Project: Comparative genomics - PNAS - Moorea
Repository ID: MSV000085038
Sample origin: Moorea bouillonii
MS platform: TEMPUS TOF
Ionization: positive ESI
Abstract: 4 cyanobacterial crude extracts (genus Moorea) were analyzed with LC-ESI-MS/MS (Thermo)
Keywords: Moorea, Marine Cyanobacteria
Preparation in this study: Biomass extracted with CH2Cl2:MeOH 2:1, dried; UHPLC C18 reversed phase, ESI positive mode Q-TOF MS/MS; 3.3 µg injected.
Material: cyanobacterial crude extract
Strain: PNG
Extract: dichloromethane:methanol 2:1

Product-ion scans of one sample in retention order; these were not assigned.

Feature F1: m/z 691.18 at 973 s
major (> 25 %): 416.9285, 452.9163, 476.8493, 654.9780. minor (≤ 25 %): 197.8941, 238.7466, 434.9655, 435.7928, 440.9283, 448.7081, 598.1282, 633.7686, 636.9581, 672.9526.

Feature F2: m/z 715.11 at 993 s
major (> 25 %): 677.1582, 678.0845, 679.0862. minor (≤ 25 %): 358.9609, 635.0920, 676.4978.

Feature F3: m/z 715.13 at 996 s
major (> 25 %): 677.0967, 679.1423. minor (≤ 25 %): 533.9489, 536.6282, 678.1584, 680.0328, 710.6895.

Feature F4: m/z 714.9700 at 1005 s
major (> 25 %): 677.0715, 678.2581, 679.1270. minor (≤ 25 %): 577.2815, 578.9980, 632.8921.

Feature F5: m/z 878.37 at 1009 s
major (> 25 %): 593.0613, 594.1304, 724.1821. minor (≤ 25 %): 358.7708, 451.8385, 484.0384, 536.8801, 629.4446, 725.1702, 747.2034, 748.1996, 799.4288, 806.3071, 807.2188.

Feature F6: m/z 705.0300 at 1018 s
major (> 25 %): 416.8857, 448.8981, 452.8149, 668.9148. minor (≤ 25 %): 206.8306, 213.9266, 252.1351, 405.1024, 454.8573, 462.8434, 466.6962, 490.8613, 650.8853, 687.0305.

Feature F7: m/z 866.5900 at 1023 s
major (> 25 %): 597.0780, 598.0973, 712.2368, 713.2137. minor (≤ 25 %): 344.7311, 416.0387, 487.9149, 546.3131, 600.6348, 711.4009, 724.3496, 793.3838, 797.7040, 847.9573.

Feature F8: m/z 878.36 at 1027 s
major (> 25 %): 609.0847, 775.3424, 830.3741, 831.3329. minor (≤ 25 %): 538.7578, 610.1743, 676.3616, 677.5226, 724.1254, 776.3765, 807.3218, 816.4874, 832.4321, 833.3108.

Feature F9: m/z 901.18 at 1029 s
major (> 25 %): 856.0631. minor (≤ 25 %): 404.9667, 452.1375, 484.2113, 531.6399, 532.4198, 574.3890, 586.9810, 642.9854, 661.7040, 691.1860, 696.4540, 764.6445, 836.2606.

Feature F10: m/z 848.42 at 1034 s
major (> 25 %): 579.1067, 580.1273, 694.1989, 695.2073. minor (≤ 25 %): 345.0530, 380.0993, 438.3606, 469.9581, 523.0708, 557.0632, 558.2539, 596.7827, 597.6997, 693.5730.

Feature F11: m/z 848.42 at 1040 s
major (> 25 %): 579.1470, 694.1930, 695.1965. minor (≤ 25 %): 430.1117, 452.0171, 470.0422, 504.4105, 523.1455, 524.0178, 557.0801, 580.1379, 597.1243, 598.1047.

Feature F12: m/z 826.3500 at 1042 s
major (> 25 %): 397.1736, 429.8940, 482.0657, 557.0933, 711.2449, 808.2578. minor (≤ 25 %): 317.0799, 344.9171, 584.1238, 595.9316, 693.2137, 735.2870, 764.4315, 803.4940.
